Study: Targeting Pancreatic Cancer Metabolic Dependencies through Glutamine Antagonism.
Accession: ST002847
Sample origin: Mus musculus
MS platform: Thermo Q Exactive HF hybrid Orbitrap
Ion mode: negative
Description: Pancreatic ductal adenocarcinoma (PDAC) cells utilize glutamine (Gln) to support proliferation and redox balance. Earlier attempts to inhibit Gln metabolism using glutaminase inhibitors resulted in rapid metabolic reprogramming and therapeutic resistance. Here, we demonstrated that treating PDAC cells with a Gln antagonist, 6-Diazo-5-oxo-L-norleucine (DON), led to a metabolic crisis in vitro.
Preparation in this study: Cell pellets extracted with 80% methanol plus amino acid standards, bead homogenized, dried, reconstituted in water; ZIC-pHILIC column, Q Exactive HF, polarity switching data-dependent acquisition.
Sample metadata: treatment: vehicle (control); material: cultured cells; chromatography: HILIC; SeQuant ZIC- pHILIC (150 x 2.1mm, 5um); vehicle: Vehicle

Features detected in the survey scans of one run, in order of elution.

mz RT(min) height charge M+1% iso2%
632.2027 11.43 2.7e4 - - -
406.9014 11.43 2.6e4 - - -
167.0427 11.45 1.2e5 - - -
121.9874 11.45 9.9e4 - - -
145.0294 11.45 9.1e4 - - -
78.0603 11.45 8.0e4 - - -
221.7996 11.45 7.6e4 - - -
122.0097 11.45 7.4e4 - - -
91.0049 11.45 4.0e4 - - -
123.8757 11.45 3.6e4 - - -
140.0708 11.45 3.3e4 - - -
189.0760 11.45 3.3e4 - - -
203.0552 11.45 3.2e4 - - -
539.1450 11.45 3.1e4 - - -
679.1035 11.45 2.5e4 - - -
77.0379 11.45 2.5e4 - - -
121.9650 11.47 7.0e4 - - -
78.0718 11.47 6.7e4 - - -
657.1218 11.47 5.5e4 - - -
112.9845 11.47 3.9e4 - - -
179.0556 11.47 3.0e4 - - -
275.0880 11.47 2.9e4 - - -
123.9263 11.47 2.8e4 - - -
313.1120 11.47 2.6e4 - - -
496.1082 11.47 2.6e4 - - -
121.9863 11.50 1.3e5 - - -
487.9445 11.50 6.0e4 - - -
143.0446 11.50 5.0e4 - - -
344.0312 11.50 4.8e4 - - -
216.8297 11.50 4.7e4 - - -
78.0486 11.50 3.2e4 - - -
121.9980 11.50 2.8e4 - - -
309.0826 11.50 2.8e4 - - -
122.0236 11.50 2.6e4 - - -
613.1578 11.52 1.3e5 1 18 -
214.8318 11.52 1.1e5 - - -
78.0837 11.52 7.4e4 - - -
173.0447 11.52 5.7e4 - - -
329.1232 11.52 5.2e4 - - -
210.0875 11.52 4.6e4 - - -
142.0246 11.52 4.3e4 - - -
129.0544 11.52 3.6e4 - - -
147.0284 11.52 3.2e4 - - -
315.2891 11.52 2.7e4 - - -
488.0257 11.52 2.6e4 - - -
277.1440 11.52 2.5e4 - - -
152.5333 11.54 1.5e5 2 14 -
254.0775 11.54 1.3e5 - - -
121.9879 11.54 9.9e4 - - -
78.0601 11.54 7.4e4 - - -
446.0892 11.54 4.7e4 - - -
177.0328 11.54 4.0e4 - - -
121.9814 11.54 3.9e4 - - -
78.0613 11.54 3.5e4 - - -
116.0705 11.54 3.4e4 - - -
121.9918 11.54 3.3e4 - - -
121.9608 11.54 3.1e4 - - -
121.9931 11.54 2.5e4 - - -
121.0525 11.56 1.4e5 - - -
146.0638 11.56 1.2e5 1 16 -
94.9959 11.56 1.1e5 - - -
145.0926 11.56 9.4e4 - - -
323.0273 11.56 7.9e4 - - -
302.0989 11.56 6.6e4 - - -
78.0833 11.56 6.4e4 - - -
377.0007 11.56 5.2e4 - - -
228.0980 11.56 4.3e4 - - -
487.9519 11.56 4.1e4 - - -
91.0365 11.56 3.9e4 - - -
195.0988 11.56 3.8e4 - - -
115.0389 11.56 3.5e4 - - -
98.0233 11.56 3.5e4 - - -
166.0917 11.56 3.0e4 - - -
304.9205 11.56 2.8e4 - - -
76.9813 11.56 2.7e4 - - -
92.0240 11.56 2.6e4 - - -
122.0081 11.58 8.6e4 - - -
78.0827 11.58 8.2e4 - - -
107.9328 11.58 6.3e4 - - -
304.8149 11.58 4.8e4 - - -
307.3451 11.58 4.1e4 - - -
487.9344 11.58 3.9e4 - - -
137.1036 11.58 3.3e4 - - -
160.0061 11.58 3.3e4 - - -
179.0452 11.58 3.1e4 - - -
78.0936 11.58 3.1e4 - - -
231.1247 11.58 2.7e4 - - -
121.9412 11.58 2.7e4 - - -
298.0275 11.58 2.5e4 - - -
453.0714 11.61 1.6e5 1 13 12
122.0317 11.61 1.2e5 - - -
121.9624 11.61 7.7e4 - - -
78.0592 11.61 6.9e4 - - -
78.0820 11.61 6.6e4 - - -
475.0530 11.61 6.3e4 - - -
299.0241 11.61 5.0e4 - - -
195.0014 11.61 4.0e4 - - -
121.9831 11.61 4.0e4 - - -
91.0053 11.61 3.8e4 - - -
78.0691 11.61 3.3e4 - - -
